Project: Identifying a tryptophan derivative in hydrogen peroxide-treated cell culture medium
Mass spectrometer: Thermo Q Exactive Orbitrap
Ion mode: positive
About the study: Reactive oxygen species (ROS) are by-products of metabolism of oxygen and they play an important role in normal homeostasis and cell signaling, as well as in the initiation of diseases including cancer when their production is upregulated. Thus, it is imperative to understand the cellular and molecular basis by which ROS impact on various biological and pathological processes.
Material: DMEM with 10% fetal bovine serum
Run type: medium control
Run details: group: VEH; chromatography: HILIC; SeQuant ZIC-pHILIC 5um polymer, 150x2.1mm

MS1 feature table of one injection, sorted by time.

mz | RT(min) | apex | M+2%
290.0193 | 11.93 | 1.3e5 | -
294.1537 | 11.93 | 9.8e4 | -
633.0797 | 11.93 | 7.3e4 | -
124.0870 | 11.93 | 6.8e4 | -
262.1272 | 11.93 | 6.3e4 | -
208.0913 | 11.93 | 5.3e4 | -
311.1001 | 11.93 | 5.2e4 | -
241.1539 | 11.93 | 3.9e4 | -
114.0664 | 11.93 | 3.9e4 | -
127.0727 | 11.93 | 3.8e4 | -
626.1172 | 11.93 | 3.5e4 | -
166.0861 | 11.93 | 3.2e4 | -
255.0428 | 11.93 | 3.1e4 | -
185.0229 | 11.93 | 2.9e4 | -
455.0746 | 11.93 | 2.8e4 | -
504.1784 | 11.93 | 2.6e4 | -
279.1580 | 11.93 | 2.6e4 | -
159.0762 | 11.95 | 1.2e5 | -
156.1114 | 11.95 | 6.8e4 | -
312.0013 | 11.95 | 3.6e4 | -
327.0680 | 11.95 | 3.1e4 | -
145.0133 | 11.95 | 3.0e4 | -
308.0900 | 11.95 | 3.0e4 | -
144.0654 | 11.95 | 2.8e4 | -
176.1027 | 11.97 | 3.4e5 | -
190.1068 | 11.97 | 5.9e4 | -
618.1632 | 11.97 | 5.5e4 | -
185.1135 | 11.97 | 4.2e4 | -
261.9744 | 11.97 | 3.9e4 | -
113.0712 | 11.97 | 3.7e4 | -
198.0842 | 11.97 | 3.0e4 | -
237.9955 | 11.97 | 2.9e4 | -
260.0870 | 11.97 | 2.8e4 | -
209.0380 | 11.97 | 2.6e4 | -
182.0236 | 11.97 | 2.6e4 | -
260.0520 | 11.99 | 2.1e5 | -
164.0844 | 11.99 | 1.5e5 | -
102.1281 | 11.99 | 8.9e4 | -
136.0617 | 11.99 | 5.1e4 | -
93.0452 | 11.99 | 2.8e4 | -
